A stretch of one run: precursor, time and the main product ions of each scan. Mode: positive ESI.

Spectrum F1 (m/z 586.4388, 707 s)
474.3129:100 530.3715:47 475.3185:45 362.1876:43 531.3813:29 418.2508:24 420.2623:16 586.4367:12 283.2943:12 156.9904:11 398.2845:11 90.0651:9 273.2997:9 325.2075:9 362.2289:9 190.0134:9 306.1341:9 320.2366:9 151.1477:9 189.1649:9 191.1852:9 457.1629:9 283.2675:8 445.2765:8 364.1838:8 476.3224:8 235.1738:8 342.2192:8 348.1877:8 177.1118:8 298.3000:8 530.0695:8 531.4801:8 583.6046:8 320.9556:7 583.5613:7

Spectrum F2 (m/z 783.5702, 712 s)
184.0728:100 146.9778:25 780.5773:21 200.1226:20 60.0671:20 683.6054:19 599.5637:18 410.2704:18 135.0062:16 209.0717:16 575.4209:16 206.8872:15 341.2927:15 643.5305:15 121.1046:15 362.1226:15 521.3953:15 127.0833:14 216.9227:14 117.0870:14 147.9581:14 160.0964:14 186.0796:14 686.5868:14 228.1332:13 483.3781:13 488.0659:13 87.0420:13 287.2659:13 576.5182:13 643.3892:13 447.2791:12 573.7437:12 185.0748:12 185.1101:12 261.1706:12

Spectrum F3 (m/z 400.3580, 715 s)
400.3575:100 97.0635:14 253.2923:12 384.3498:12 176.0635:12 384.3887:12 276.1735:11 259.2002:10 327.1937:10 201.1186:10 137.0539:10 260.1880:10 353.2306:10 384.3225:10 342.7093:9 361.1712:9 191.0868:9 319.1675:9 357.2267:8 344.1534:7 385.3208:7 237.1202:7 222.0855:7 254.1440:6 361.2694:6 142.1174:6 340.3618:5

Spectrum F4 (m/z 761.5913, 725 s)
184.0737:100 457.2321:48 239.1029:27 101.0718:27 300.0706:24 761.5944:24 759.6089:23 605.4769:19 221.0885:17 474.9907:16 132.9818:16 230.1141:16 225.0390:16 203.1282:15 117.0908:15 285.0119:15 595.0821:15 325.0580:14 426.2434:14 360.2805:14 403.2403:14 508.2904:14 285.2962:14 477.0117:14 155.0096:13 281.0679:13 187.9889:13 224.0601:13 355.0774:13 493.8911:13 317.3237:13 359.0302:13 429.1965:13 501.3577:13 183.0988:12 758.5909:12

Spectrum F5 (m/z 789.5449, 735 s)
789.5456:100 184.0698:88 787.5987:52 678.4572:24 263.2459:24 786.5902:21 730.5281:19 279.0811:18 577.5341:18 474.2273:17 129.1017:17 756.4852:16 178.0285:16 273.2144:16 734.5418:16 124.0836:16 481.8899:16 106.9651:15 281.0939:15 506.2967:15 493.4393:15 634.5074:14 186.0773:14 206.8933:14 389.2478:14 411.2180:14 171.1080:14 205.0845:14 279.1210:14 517.3507:14 97.0026:14 242.9591:14 297.0909:13 393.2900:13 102.0957:13 164.0751:13

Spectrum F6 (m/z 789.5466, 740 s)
789.5477:100 279.0853:16 297.0969:14 184.0714:13 729.5267:11 786.5871:10 133.0821:10 617.4046:8 353.1602:7 157.1248:6 503.7673:6 207.0960:5 730.5228:5 233.0941:5 507.3967:5 101.0537:5 178.0918:5 207.1283:5 667.3214:5 327.1027:5 677.4237:5 237.1041:5 261.0633:5 284.0775:5 298.0937:5 217.0889:4 474.8890:4 107.9623:4 198.9755:4 299.1001:4 283.1702:4 383.1063:4 673.5030:4 200.9516:4 252.1348:4 706.1635:4

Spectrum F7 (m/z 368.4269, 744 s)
368.4254:100 325.3351:12 324.3271:11 152.9602:9 366.2946:8 86.9574:7 177.0706:7 238.1324:7 96.9288:7 109.0980:6 193.9561:6 251.1244:6 254.1070:6 132.9891:6 162.0504:6 189.0594:6 217.1315:4 335.7615:3

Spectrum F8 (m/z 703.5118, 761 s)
703.5134:100 184.0719:25 226.9501:21 591.3852:19 339.9174:14 339.2902:13 186.0853:12 279.1887:11 175.1322:11 254.0727:11 337.0173:11 83.0822:11 209.0791:10 250.1568:10 429.0264:10 303.9988:10 173.1161:9 591.4948:9 634.5089:9 96.0884:9 181.0489:9 308.8880:9 225.1558:9 207.0705:8 253.0666:8 646.4949:8 230.9827:8 319.2023:8 233.0235:8 261.2695:8 270.9714:8 467.4077:8 337.2716:8 434.2922:8 688.9963:8 235.0519:8

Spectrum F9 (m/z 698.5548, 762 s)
253.0696:100 181.0470:34 235.0575:27 163.0753:25 209.0806:21 309.1279:18 191.0715:16 560.5028:14 207.0653:12 236.0575:12 327.1438:11 161.0559:10 210.0853:9 86.0951:9 182.0613:8 203.1376:8 225.0662:8 239.1504:8 311.3046:8 75.0334:7 79.0503:7 225.0960:7 71.0848:7 182.0935:7 172.9486:7 208.0682:7 189.0473:7 260.1297:7 281.1403:7 298.9732:7 462.8546:7 571.0238:7 158.9595:7 185.8954:6 328.1488:6 135.0483:6

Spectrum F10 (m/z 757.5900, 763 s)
184.0724:100 757.5943:34 306.2772:23 146.9804:17 457.2406:15 337.2727:14 299.0628:14 289.1561:14 755.5765:14 362.0246:13 241.0601:13 318.9323:13 497.3500:13 435.7846:13 579.5344:13 181.0782:12 629.9976:12 117.0742:12 636.9570:12 226.9520:12 244.0539:11 361.2761:11 428.2771:11 564.5298:11 117.0936:11 117.1108:11 217.9217:11 473.3371:11 227.9503:11 430.0850:11 625.5150:11 634.5037:11 81.0704:10 207.0303:10 352.9055:10 571.4657:10

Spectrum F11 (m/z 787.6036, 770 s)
124.0856:100 184.0730:66 784.5720:22 297.0961:18 216.9267:17 185.0733:16 785.4918:16 603.5258:15 505.4110:15 741.7620:15 785.5712:14 353.1589:14 117.0850:13 90.9742:12 596.4144:12 124.9923:12 430.2088:12 319.2093:12 461.2267:11 153.1239:11 264.2627:11 430.8853:11 162.0392:11 279.0897:11 207.9926:10 493.3947:10 349.2605:10 787.6094:10 93.0725:10 412.8600:10 785.6985:10 205.0387:10 605.5418:10 720.4882:10 297.1201:10 491.3559:10

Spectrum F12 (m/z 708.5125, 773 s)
607.3915:100 551.3297:59 495.2655:58 608.3947:45 591.4975:34 663.4551:31 705.5249:30 190.0217:23 664.4514:22 552.3261:21 704.5198:20 705.4215:20 184.0798:18 665.4542:16 322.1768:15 609.4037:14 553.3381:14 495.3277:14 258.1618:14 705.4577:13 226.2489:13 496.3446:13 315.1947:13 361.9114:13 344.2228:12 350.1826:12 706.5170:12 265.1263:12 705.2352:12 176.0685:11 497.3282:11 600.7676:11 346.1766:11 545.3687:11 452.3729:10 133.0778:10

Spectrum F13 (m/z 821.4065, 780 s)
685.4324:100 686.4331:62 687.4449:22 819.6426:13 688.4435:11 112.0916:11 155.1143:10 112.0736:10 184.0670:10 685.5212:10 162.1028:10 163.1016:10 592.4862:9 611.9005:9 158.0923:9 156.1368:9 160.1086:9 668.9122:8 782.9807:8 161.1062:8 591.4825:8 156.0991:8 158.1511:8 478.9857:8 155.0876:8 157.1044:7 368.2527:7 161.0784:7 253.1008:7 736.0907:7 159.1266:7 226.9556:7 443.3849:7 510.7231:7 726.4791:7 154.0965:6

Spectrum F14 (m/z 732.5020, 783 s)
687.4400:100 688.4380:61 184.0697:37 689.4465:23 607.3961:22 146.1138:12 185.0827:12 686.4374:12 198.2132:11 663.4542:10 688.5641:10 496.2560:10 605.4716:10 730.5065:9 439.2144:9 464.3599:9 552.3278:9 619.5170:9 607.5375:9 690.4872:9 253.1264:8 617.5066:8 692.8697:8 115.0693:8 565.3221:8 683.7082:8 199.1181:8 602.3159:8 687.5652:8 158.1228:8 261.1641:8 665.4471:8 337.2645:8 394.3063:8 591.4708:7 580.4329:7

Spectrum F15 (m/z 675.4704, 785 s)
495.2678:100 551.3282:77 607.3931:69 663.4542:39 552.3361:14 608.3912:13 617.5090:12 175.0997:9 551.3980:7 607.4767:7 607.3115:7 233.1701:6 591.5044:6 380.9402:6 483.0530:6 261.1803:5 363.1693:5 444.9093:5 452.5225:5 439.1991:5 439.4043:5 199.1336:5 631.4042:5 553.3472:5 454.1308:4 464.2475:4 495.0806:4 663.5204:4 551.2076:4 301.0128:4 383.1432:4 451.5208:4 554.8382:4 268.0549:4 275.0090:4 421.0121:4

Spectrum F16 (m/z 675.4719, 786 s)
495.2656:100 607.3912:96 663.4504:72 551.3266:58 439.2016:19 229.1647:15 552.3261:15 608.4025:15 617.5103:14 648.5541:12 80.9476:12 606.0464:11 133.1099:11 657.1684:11 87.0385:11 496.2682:11 145.0829:10 374.4526:10 292.2237:10 383.1420:9 177.1067:8 247.1508:8 393.3177:8 548.0834:8 283.2694:7 366.6693:7 531.8519:7 618.5120:7 673.5076:7 181.0838:7 404.8016:7 668.0007:7 199.1358:7 461.2613:7 295.1773:6 664.4501:6

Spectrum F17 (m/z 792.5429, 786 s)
130.0961:100 124.0849:80 125.0826:35 663.4474:35 551.3287:34 129.1028:31 131.0977:30 130.1570:28 226.9492:26 127.0853:22 617.4999:22 607.3907:21 134.0736:21 184.0731:18 552.3337:18 200.1188:16 87.0880:16 622.9927:16 607.4922:15 128.0806:15 127.1044:15 605.5390:15 90.9787:14 267.2573:14 497.2841:14 125.1280:14 252.8808:14 348.1411:14 239.1261:14 491.3679:14 725.5562:14 116.8508:14 196.8619:14 302.2133:14 280.0950:13 609.3898:13

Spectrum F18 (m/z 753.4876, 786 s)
617.5065:100 618.5151:31 319.2167:21 361.2679:19 619.5167:19 685.4332:18 607.4027:18 552.3349:16 87.0923:16 495.2661:14 551.3210:14 551.4995:13 207.1107:12 187.1527:12 88.1101:12 591.4929:11 94.0622:11 184.0683:11 161.0187:11 695.4590:11 227.1919:11 530.2623:11 687.4382:10 130.0680:10 190.1204:10 233.1784:10 479.3707:10 592.4988:10 341.2013:10 439.2023:10 585.4554:10 620.5278:10 710.3919:10 586.9619:10 688.6890:10 158.9594:9

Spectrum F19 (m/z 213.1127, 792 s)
213.1130:100 173.0929:34 197.1044:21 145.0728:20 199.0938:17 198.0859:15 78.0369:13 104.0479:13 112.0595:12 131.0616:12 80.0482:11 108.0649:11 211.0920:10 175.0937:10 146.0817:9 183.0823:9 198.1132:9 84.0764:9 196.0850:8 132.0685:8 105.0555:8 118.0616:8 137.0584:8 107.0577:8 141.8401:8 172.0899:8 174.0966:8 156.0604:7 95.0856:7 149.1699:7 142.0556:6 200.0767:6 121.0393:6 160.1144:6 133.0733:4

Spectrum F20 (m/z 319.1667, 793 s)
319.1672:100 213.1131:39 278.1437:15 237.1135:9 250.1037:8 158.0935:8 95.0547:7 83.0569:7 261.0351:7 262.1218:7 277.1346:7 188.1359:7 197.0852:7 189.1297:6 305.2137:6 260.1078:6 184.8916:6 214.1123:6 204.0980:6 223.0849:6 292.1662:6 279.1479:6 236.0977:6 265.1088:6 214.0891:5 228.1219:5 249.1019:5 107.0556:5 246.1552:5 304.1425:5 195.0892:5 196.0865:5 199.0967:5 274.2112:5 158.0735:5 176.0796:5

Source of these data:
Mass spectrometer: maXis
Sample: method: maXis; run type: blank
Title: Rapid Response non-CF1
Keywords: sputum
